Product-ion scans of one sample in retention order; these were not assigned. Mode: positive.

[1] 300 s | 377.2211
102.0901 (3), 234.1758 (3), 242.0466 (2), 302.1913 (3), 303.1490 (3), 375.2047 (11), 377.2208 (100)

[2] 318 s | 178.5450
152.0630 (100), 153.0705 (35), 155.0607 (8)

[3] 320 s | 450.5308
133.0654 (100), 134.0690 (20), 135.0723 (6), 209.0596 (13), 317.0507 (8), 335.0591 (6), 370.8980 (5)

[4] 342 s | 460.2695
107.0851 (20), 111.0450 (5), 119.0858 (100), 120.0896 (12), 129.0580 (7), 135.0806 (37), 136.0849 (7), 147.0669 (4), 281.1374 (4)

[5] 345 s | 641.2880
119.0859 (44), 120.0881 (4), 161.0982 (7), 166.0395 (27), 175.0448 (25), 203.0221 (4), 233.0758 (76), 234.0745 (5), 236.0889 (12), 242.0800 (16), 245.0967 (5), 254.0995 (7), 300.1131 (100), 301.1142 (10), 367.1491 (46), 367.6516 (19), 391.1102 (5), 434.1842 (15), 434.6923 (7), 437.1926 (7), 471.1697 (8)

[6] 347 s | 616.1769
477.9901 (2), 540.0051 (6), 555.1664 (3), 557.1639 (34), 558.0198 (2), 558.1677 (13), 559.1694 (1), 614.1805 (7), 616.1776 (100)

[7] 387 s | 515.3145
86.0975 (7), 104.1072 (42), 146.9818 (15), 313.2737 (21), 314.2766 (4), 459.2489 (100), 460.2513 (13)

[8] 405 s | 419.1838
146.9821 (17), 163.0159 (3), 221.0549 (11), 285.1085 (3), 321.1442 (21), 341.1804 (5), 359.1887 (11), 377.1994 (3), 416.3024 (3), 419.1845 (100)

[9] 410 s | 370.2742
95.0851 (3), 131.0863 (4), 133.0869 (4), 146.0961 (6), 148.1146 (4), 175.1392 (4), 184.0743 (4), 370.2754 (100)

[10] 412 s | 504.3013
102.0929 (10), 120.9652 (8), 146.0007 (6), 146.9725 (5), 164.0073 (10), 184.0729 (6), 195.0073 (6), 283.2639 (100), 284.2642 (17), 341.3048 (38), 342.3061 (9), 380.3148 (7), 461.2670 (17), 462.2783 (4), 504.2970 (26)

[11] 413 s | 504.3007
102.0913 (10), 120.9677 (24), 164.0080 (13), 184.0741 (8), 195.0034 (7), 283.2632 (100), 284.2677 (18), 339.2855 (6), 341.3058 (51), 342.3112 (14), 380.3182 (5), 381.3207 (5), 459.2513 (6), 461.2218 (5), 461.2651 (26), 462.2690 (9), 504.2968 (28)

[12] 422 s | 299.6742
86.0958 (17), 104.1069 (79), 109.1027 (15), 112.9903 (35), 118.9191 (16), 125.0006 (39), 131.0022 (30), 136.9311 (51), 149.0127 (34), 154.9432 (63), 166.0637 (12), 172.9541 (76), 180.9564 (19), 184.0735 (100), 190.9637 (64), 198.9684 (28), 210.9680 (38), 216.9775 (29), 228.9797 (38), 254.9960 (12), 258.0419 (15)

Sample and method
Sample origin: Mus musculus
Instrument: impact
Preparation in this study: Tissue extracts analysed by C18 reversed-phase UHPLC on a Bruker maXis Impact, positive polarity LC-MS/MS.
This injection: method: C18 RP-UHPLC positive maXis Impact; material: cervix; treatment: Candida colonization
